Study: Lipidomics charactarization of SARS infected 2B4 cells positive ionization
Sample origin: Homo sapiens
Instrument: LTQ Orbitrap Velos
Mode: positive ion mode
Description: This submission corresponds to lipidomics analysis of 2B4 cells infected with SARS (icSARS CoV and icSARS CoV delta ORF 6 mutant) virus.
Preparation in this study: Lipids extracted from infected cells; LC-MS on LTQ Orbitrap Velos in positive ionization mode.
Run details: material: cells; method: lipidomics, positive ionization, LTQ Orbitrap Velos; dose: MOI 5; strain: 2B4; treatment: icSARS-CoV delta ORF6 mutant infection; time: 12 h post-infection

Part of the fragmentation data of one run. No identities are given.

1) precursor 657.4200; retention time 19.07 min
298.3488 5
299.3349 4
341.2663 6
526.4342 4
537.3669 3
540.4615 3
572.3101 4
583.3234 6
597.2629 8
598.0320 5
599.2349 17
600.2828 6
601.3459 16
611.4024 13
621.5420 5
622.5200 6
623.4390 4
627.3845 18
639.3112 100
640.2661 46
641.3101 6
648.6544 4

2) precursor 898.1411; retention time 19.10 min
339.9619 11
496.0854 2
524.1258 100
542.0798 9
837.6533 3
838.6268 2
880.9442 13
881.6590 2

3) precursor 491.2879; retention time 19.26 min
165.0227 2
183.0575 10
193.1050 18
221.1051 39
239.1059 26
389.2227 3
391.2151 4
399.2112 4
407.2919 2
417.2053 26
421.2955 3
435.2096 100
445.2977 2
447.2946 15
453.3446 2
455.2617 20
463.2551 2
473.2622 72
482.5346 2

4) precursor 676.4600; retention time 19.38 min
119.0846 21
120.0883 5
174.0695 3
184.0719 100
210.8967 2
238.9518 2
525.1461 3
529.2975 3
553.1516 3
676.4538 4

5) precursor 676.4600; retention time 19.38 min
183.9956 33
477.2345 3
529.4207 2
545.3030 8
546.2968 42
547.3119 57
563.2766 2
564.2802 13
585.4401 10
601.3896 4
602.3681 42
603.3445 100
604.0522 5
620.4650 2
641.4555 27
658.4140 14
659.4149 80

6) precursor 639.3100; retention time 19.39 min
219.1727 52
239.0458 2
259.1672 3
337.0214 8
338.0247 7
339.0253 3
393.0834 11
394.0868 15
395.0890 9
421.2549 2
469.1150 3
470.1177 8
471.1195 5
525.1769 12
526.1803 46
527.1827 48
527.2975 9
581.2392 7
582.2424 67
583.2454 100
583.3574 14
639.3083 8

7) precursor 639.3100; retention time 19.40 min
526.2487 3
527.3029 4
581.4971 16
582.3495 100
583.2626 56

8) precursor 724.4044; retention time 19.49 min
183.9866 3
259.1839 3
361.2283 36
364.2310 100
454.9670 3
539.4349 3
573.4536 3
626.6010 3
633.4590 3
637.3378 11
664.6005 5
665.4963 3
668.3600 8
675.5210 5
681.4644 4
689.4182 5
690.5975 5
692.4337 4
694.4565 6
706.4631 44
707.4816 40
715.7065 4

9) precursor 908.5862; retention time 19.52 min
248.1698 10
272.2727 28
465.2344 7
559.3255 12
638.2982 12
648.6242 34
650.5610 7
672.5035 7
681.2664 7
705.5941 9
815.6586 13
820.5415 6
836.5145 10
838.8955 7
849.8630 10
852.4702 7
862.5856 9
872.5261 39
873.4698 21
878.5545 12
890.6073 100
891.6801 66

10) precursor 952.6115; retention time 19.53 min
688.9939 11
692.5949 22
777.4319 11
797.3887 16
815.6042 14
864.3198 10
865.4084 15
867.5511 31
868.6230 18
876.7670 10
889.4763 20
892.0082 17
892.7543 9
894.5645 14
896.4810 47
908.7012 17
916.5125 17
917.5048 25
922.8916 17
924.4839 14
934.5831 100
935.7037 94

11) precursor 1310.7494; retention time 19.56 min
458.4822 31
503.1837 22
522.4285 33
651.5239 48
782.6076 28
940.7945 50
959.2195 61
1026.8060 66
1179.9236 37
1188.4688 48
1192.8002 100
1201.6768 22
1250.4801 40
1254.5609 30
1255.8090 28
1257.5823 45
1281.5476 41
1283.7075 44
1292.8195 86
1294.2682 22

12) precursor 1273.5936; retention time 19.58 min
525.1829 12
581.2130 33
581.9728 2
637.3051 100

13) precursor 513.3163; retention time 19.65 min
135.0158 12
173.1277 6
191.1059 18
209.0060 63
221.1022 7
229.0635 6
265.0818 29
288.2534 11
341.1734 34
399.1141 8
415.2584 13
421.2210 13
439.2315 9
453.2300 8
457.1950 100
467.2448 20
469.2347 20
470.2087 7
477.3560 11
494.3091 15
495.3343 89
496.3138 60

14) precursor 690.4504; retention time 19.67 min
183.9840 6
505.2698 9
543.3488 9
547.3148 2
549.4901 3
561.2545 91
569.2891 6
592.5326 2
599.3447 22
616.1183 5
617.3265 100
618.4376 2
630.3719 2
631.3727 13
637.6284 2
654.2410 3
655.4324 9
660.4001 3
672.5400 28
673.4411 30
681.5934 59
682.5458 3

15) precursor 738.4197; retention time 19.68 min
184.0724 9
324.3330 7
361.3375 12
378.3606 34
553.5236 11
597.4651 27
604.4568 65
618.1177 7
637.3281 38
640.5624 9
665.4242 8
668.4916 7
678.4915 7
682.3516 23
685.5832 9
689.4254 7
692.5197 8
702.5939 12
703.5381 21
708.5690 8
720.4178 100
721.5197 46

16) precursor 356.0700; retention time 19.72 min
266.9612 100
267.9553 96
268.9401 5
270.1012 2
284.9412 9
285.9727 9
299.1428 4
300.1931 3
337.2150 4
338.2103 5
339.0618 6
340.0304 8

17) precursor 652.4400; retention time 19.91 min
184.0091 100
185.0039 29
186.0147 10
509.2187 3
597.3087 3
634.3374 5
635.3654 6

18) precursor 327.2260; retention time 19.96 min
133.0363 11
135.0670 9
175.1126 4
177.1448 4
211.1985 6
215.1113 3
221.1014 5
239.1940 5
245.1097 8
251.0014 33
253.1590 5
257.1598 4
267.1508 4
271.1450 37
281.1740 16
283.1767 7
285.1742 13
291.2501 9
299.2342 15
309.2075 73
310.2312 5
327.2253 100

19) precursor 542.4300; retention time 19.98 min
139.0441 3
149.0930 6
151.1076 4
195.0802 44
196.0820 32
197.0781 7
281.1270 76
282.1378 92
283.1468 28
311.1724 3
341.2257 3
358.2204 58
359.2113 100
360.2145 42
367.1910 7
493.4503 4
494.4241 3
497.3874 3
498.4033 4
523.4615 8
524.4009 12
525.3588 24

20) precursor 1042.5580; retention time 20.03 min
289.1378 17
493.2393 46
573.4029 15
737.4205 3
741.4464 2
759.4847 2
777.3922 100
857.4593 29
909.5121 5
927.5310 6
1025.5282 11
1042.5623 3

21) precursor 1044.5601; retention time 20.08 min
289.1442 15
290.1246 13
493.2312 29
494.2400 43
495.2955 15
573.3148 4
574.3026 10
575.3421 8
743.5040 2
761.4581 2
777.3983 12
778.4136 52
779.4750 100
857.8580 4
858.4893 12
859.4598 34
911.5305 8
929.6326 6
1009.5942 5
1026.5688 6
1027.5848 18

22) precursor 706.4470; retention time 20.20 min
184.0398 100
185.0871 4
291.2380 5
315.2237 4
521.2975 13
559.2720 10
565.4799 9
572.0522 3
577.2438 54
608.4905 3
610.3254 3
615.4050 10
633.4277 12
635.5820 3
646.4537 5
647.5909 5
662.4080 3
670.4537 5
671.5511 13
675.7617 3
688.4283 45
689.4711 27

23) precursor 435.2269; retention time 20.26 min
305.1114 4
323.1172 18
361.1716 23
379.1924 100
417.2508 14

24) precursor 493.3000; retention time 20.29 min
324.1855 3
325.1498 3
380.1603 4
381.1506 5
419.2295 4
435.2446 3
436.2382 33
437.2404 100
475.3150 4
476.2961 4

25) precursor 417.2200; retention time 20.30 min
119.0262 10
120.0407 6
121.0917 4
129.0566 13
157.1271 5
165.0549 4
288.2301 4
297.0933 8
305.1233 6
311.1033 6
315.2006 17
323.1348 3
329.1858 12
335.2563 9
343.2042 4
347.1616 8
361.1494 100
375.1194 5
381.2709 3
389.2226 66
399.2664 38
400.3000 4

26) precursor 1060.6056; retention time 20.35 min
251.1538 7
265.1504 9
327.2060 2
493.3655 3
535.3676 28
549.3851 31
609.4188 2
611.4464 3
617.5129 3
741.3658 2
777.4135 6
779.4489 3
793.3035 2
819.4603 86
820.4650 2
833.4485 100
1000.1813 2
1042.5332 5
1043.6240 21

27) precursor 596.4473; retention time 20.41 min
141.0108 3
237.0680 7
281.0813 19
293.1338 3
304.2209 2
337.1637 100
338.1637 8
414.2651 32
415.2742 3
455.3665 4
510.4128 2
566.4492 3
578.3467 13
579.3112 5

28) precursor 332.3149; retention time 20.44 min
74.0779 5
88.1014 4
118.1019 3
122.0296 100
235.1508 3
236.1322 5
240.2435 40
252.3180 3
261.1002 5
262.2157 3
270.2278 19
271.2589 4
275.2708 4
276.2645 5
284.2688 78
285.0651 4
288.2979 3
296.2101 5
313.2364 14
314.2732 67
315.2172 7

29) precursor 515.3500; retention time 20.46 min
386.1798 4
441.2627 24
442.2462 100
444.3669 3
459.2528 4
497.2764 6
498.2824 13

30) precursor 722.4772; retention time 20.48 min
177.0163 100
221.0349 4
291.1751 7
309.1797 3
335.2654 4
364.2133 2
662.4647 16
704.4453 6
705.4777 61
722.4799 4

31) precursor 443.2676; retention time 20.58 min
155.0239 2
288.2740 10
289.2743 3
316.2633 2
317.1366 3
331.2064 3
369.2720 3
373.1801 3
386.2036 2
387.2081 100
388.2077 13
397.2392 3
407.2559 3
415.2780 3
424.3465 3
425.2668 23
426.3299 5

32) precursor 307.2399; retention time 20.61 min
145.0620 18
195.0747 15
201.1122 57
249.1270 3
251.1016 100
289.2250 6
290.2259 3

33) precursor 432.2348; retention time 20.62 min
279.1142 13
280.1390 3
289.0939 3
320.9232 2
361.1779 9
362.2143 4
375.1869 94
376.1889 100
403.3083 7
404.3275 3
414.2453 6
415.2244 9

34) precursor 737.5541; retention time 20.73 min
263.2412 29
397.2008 8
453.1779 9
471.2467 11
552.5608 20
591.4919 8
594.4138 8
596.4061 9
639.6055 38
667.1804 9
677.4725 17
679.4074 14
681.2181 19
682.0687 9
691.4821 10
694.4430 8
701.5914 19
702.4639 27
707.4304 21
719.4520 95
720.4534 100
728.8157 9

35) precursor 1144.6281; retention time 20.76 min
289.1768 4
325.2167 3
573.3266 4
595.3205 13
609.2571 4
741.5112 8
742.5526 2
777.4362 6
839.5071 16
856.3203 2
857.5823 22
879.4680 46
909.5585 13
1011.6174 7
1029.5710 9
1089.4501 3
1109.4885 4
1126.5648 11
1127.6184 100
1134.3773 2

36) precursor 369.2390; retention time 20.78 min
167.0231 6
169.0505 7
215.1248 4
229.1510 4
233.1223 9
243.1726 5
247.1094 26
257.1840 11
273.1245 78
285.2185 5
287.2630 4
291.1516 55
299.1162 4
309.1726 4
313.1592 74
323.2284 4
325.1812 4
327.0851 11
333.2416 6
341.2313 13
351.2200 100
352.2261 12

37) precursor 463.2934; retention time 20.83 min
333.1265 3
351.1414 5
389.2002 64
389.8100 2
407.1923 100
407.7994 4
445.2656 55
446.0541 3

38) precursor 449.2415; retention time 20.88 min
300.1173 2
337.1283 3
375.2373 2
392.2754 2
393.1744 100
394.1731 6
403.2024 14
413.3142 14
430.4318 3
431.3185 13
432.3191 3

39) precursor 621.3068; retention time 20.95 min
415.1103 2
565.2555 100
566.2555 21
603.4509 2

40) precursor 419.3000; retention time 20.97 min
147.0218 5
148.0466 4
203.1028 38
204.1241 47
259.1562 14
260.1636 33
345.1982 2
346.1617 3
356.2573 4
363.1617 100
401.2467 8

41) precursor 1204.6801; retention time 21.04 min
835.6705 2
1168.9581 7
1169.7096 100

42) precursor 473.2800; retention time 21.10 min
151.1028 3
163.0978 3
311.1254 38
323.1078 8
365.1557 2
389.1932 100
389.7962 4
399.1793 9
403.1814 2
417.1826 30
455.2585 28

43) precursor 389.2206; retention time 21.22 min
129.0207 20
241.0798 6
245.0723 5
269.1866 8
270.2202 9
277.1598 6
298.2574 23
299.2915 5
314.2582 6
315.1811 53
319.2337 6
329.1768 6
332.2702 66
333.1528 100
334.0663 6
343.1837 7
351.3215 6
353.2380 17
361.2770 6
370.2780 16
371.2331 66
372.1571 12

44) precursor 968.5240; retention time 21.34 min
289.2218 7
419.2097 11
493.3169 4
569.3935 5
573.3799 19
703.3719 100
741.6125 3
759.4125 3
817.4798 19
835.5272 6
839.4069 3
848.7640 3
853.4579 3
857.5157 36
895.7687 2
912.5350 4
922.9777 5
932.5875 4
933.7209 6
946.0697 3
950.4430 10
951.5543 51

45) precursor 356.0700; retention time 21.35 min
164.0797 7
177.0696 8
180.0789 67
192.0877 33
193.0621 8
227.1480 4
266.9619 84
267.9816 77
268.9592 4
283.1323 8
285.0091 9
286.0185 8
299.1451 13
300.1375 95
300.7946 4
320.3001 22
327.2501 5
328.2348 8
337.2963 46
338.2976 100
339.2397 34
340.0704 7

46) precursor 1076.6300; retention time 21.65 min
265.1192 8
266.1098 4
549.3243 12
550.3923 21
551.4050 15
794.5585 2
795.5829 2
833.5311 16
834.5359 59
835.4958 100
1058.4261 5
1059.6169 14

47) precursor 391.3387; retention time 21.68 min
89.0557 17
107.0489 2
133.0436 26
151.0309 3
156.0832 16
177.0816 24
195.0562 100
241.1859 3
279.1043 2
285.2417 35
303.2558 4
329.2396 10
335.1772 5
347.2741 10
373.2583 4

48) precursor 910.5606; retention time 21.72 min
283.0853 20
287.0437 4
509.2071 29
599.5412 5
626.3883 4
628.5751 9
649.6897 13
650.5750 100
651.2776 3
655.5290 4
668.7276 4
707.5278 5
725.4393 35
763.4244 21
781.5201 96
819.5700 36
836.9395 5
837.5790 57
851.5388 3
875.6298 22
892.5781 14
893.5002 11

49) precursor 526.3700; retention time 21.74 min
183.9844 25
184.9880 8
185.9817 2
267.0927 2
270.2113 7
271.2118 6
344.1421 2
385.2931 8
470.1575 4
506.3494 3
507.3566 100
508.3379 76
509.3166 14
526.3680 10

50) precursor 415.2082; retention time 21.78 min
91.0373 3
119.0402 100
126.9997 7
133.0197 5
247.0640 4
270.2470 7
277.0987 7
279.1261 3
295.0784 26
359.1854 3
397.2655 8

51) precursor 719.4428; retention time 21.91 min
267.0545 2
366.2085 3
368.1336 3
478.1100 5
488.1981 18
516.2171 11
534.1865 19
544.2754 100
572.2389 3
582.3782 2
590.1384 5
600.3589 19
638.4404 2
656.4266 10

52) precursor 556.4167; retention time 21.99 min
169.0401 3
181.0407 3
197.0044 4
241.0449 4
270.2500 17
297.1345 100
304.2479 3
374.1925 10
415.2903 7
538.3600 5
539.4235 10
556.4204 10

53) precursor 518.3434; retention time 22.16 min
262.2133 48
264.2372 6
389.2276 10
399.2693 7
429.3481 7
435.3982 6
444.3364 6
445.2352 25
458.2497 6
459.2253 11
461.3619 14
462.3574 39
472.2358 25
482.3666 9
483.3394 27
488.5218 12
490.3867 5
499.3913 11
500.4258 100
501.3519 54
502.2749 6
507.7310 9

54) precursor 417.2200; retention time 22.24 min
119.0241 2
121.0636 2
129.0379 16
129.9702 2
297.1070 7
305.0640 3
311.1143 7
323.1474 4
343.1655 2
347.1520 6
361.1524 100
375.2009 6
389.2095 77
389.8555 4
399.2412 21

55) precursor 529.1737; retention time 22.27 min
155.0996 5
269.2395 2
316.3165 2
329.2968 3
339.9734 6
387.2737 5
388.3274 5
403.2494 3
455.3253 13
456.4005 3
472.2928 3
473.2837 52
493.3680 2
510.3525 6
512.0000 100

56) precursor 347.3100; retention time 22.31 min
89.0646 16
133.0523 23
151.0573 100
241.1965 2
259.1407 3
277.1600 6
285.2348 29
291.1343 8
329.2286 11

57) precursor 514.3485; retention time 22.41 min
270.2487 18
271.3152 4
288.2436 8
329.1377 3
385.2731 7
399.3505 5
400.4116 2
441.2601 100
443.3452 9
444.3517 5
458.3834 6
459.3092 2
468.3823 2
469.2930 5
479.2583 3
495.4740 6
496.4923 18
497.3300 42
505.5320 5

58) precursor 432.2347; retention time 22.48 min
171.0904 100
172.0977 78
173.0848 10
273.2499 16
315.1830 15
316.3643 12
317.2846 13
320.8635 30
322.8874 15
329.2022 13
330.2232 8
349.2697 10
361.2766 21
362.2875 12
375.3180 7
376.2752 19
385.2902 18
386.2581 12
397.3191 8
413.4455 13
414.2481 55
415.2268 74

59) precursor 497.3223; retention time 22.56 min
183.9966 5
367.1686 4
381.1740 11
385.1767 3
395.3058 3
440.2548 2
441.2122 100
442.1875 9
451.2621 15
453.3481 4
459.2139 5
461.1910 9
478.4385 5
479.3270 49
480.3582 17

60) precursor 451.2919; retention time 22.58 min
351.2054 11
381.2251 19
395.2250 3
415.3317 100
416.4598 2
421.2928 4
433.3032 7
434.3673 3

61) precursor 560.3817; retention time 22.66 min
243.1713 5
291.2448 4
301.2076 4
343.1679 15
361.2454 4
397.4102 4
417.1945 17
419.3143 15
445.3148 6
446.4131 8
459.4120 5
460.4814 4
490.3980 12
501.3235 11
504.3765 9
524.4101 11
525.3789 7
542.3962 57
543.3779 100
550.8193 5
551.5841 6
560.3845 34

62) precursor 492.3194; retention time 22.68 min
210.1289 2
247.1158 2
342.2891 2
380.1447 3
401.2066 2
418.3298 3
419.2489 3
435.2411 9
436.2092 46
446.3052 2
454.2760 28
456.3531 6
457.3865 2
474.3500 21
475.2641 100
476.0752 4
483.4829 7

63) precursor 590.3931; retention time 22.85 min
132.0658 9
177.0068 16
380.2822 3
381.3841 2
392.3055 3
418.2548 3
447.3044 4
449.2882 3
530.4570 5
534.2447 3
555.2924 4
560.3334 5
572.4007 11
573.4000 100
574.1909 3
581.5688 2
